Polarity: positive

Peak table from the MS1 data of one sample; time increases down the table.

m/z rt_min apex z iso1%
610.616 14.87 3.6e1 - -
604.557 14.87 3.2e1 - -
284.907 14.87 2.8e1 - -
554.563 14.87 2.6e1 - -
573.512 14.87 1.5e1 - -
184.984 14.87 7.0e1 - -
243.882 14.87 6.5e1 - -
606.572 14.87 3.6e1 - -
186.979 14.87 3.3e1 - -
648.643 14.87 3.1e1 - -
596.584 14.87 3.1e1 - -
529.241 14.87 1.8e1 - -
311.251 14.87 1.4e1 - -
101.007 14.87 1.4e1 - -
283.274 14.88 3.2e1 - -
544.481 14.88 2.6e1 - -
650.641 14.88 2.3e1 - -
642.583 14.88 1.9e1 - -
506.258 14.88 1.4e1 - -
533.489 14.88 1.4e1 - -
548.503 14.89 4.6e1 - -
565.543 14.89 1.7e1 - -
571.457 14.89 1.6e1 - -
480.450 14.90 3.9e1 - -
145.955 14.90 3.5e1 - -
492.450 14.90 3.1e1 - -
484.482 14.90 2.3e1 - -
635.623 14.90 2.0e1 - -
113.966 14.90 1.4e1 - -
505.252 14.91 4.5e1 - -
576.540 14.91 3.2e1 - -
646.626 14.91 2.8e1 - -
601.542 14.91 1.2e1 - -
243.884 14.92 6.2e1 - -
599.400 14.92 3.7e1 - -
538.528 14.92 3.1e1 - -
645.585 14.92 2.0e1 - -
456.455 14.92 1.8e1 - -
647.425 14.92 1.5e1 - -
637.628 14.92 1.5e1 - -
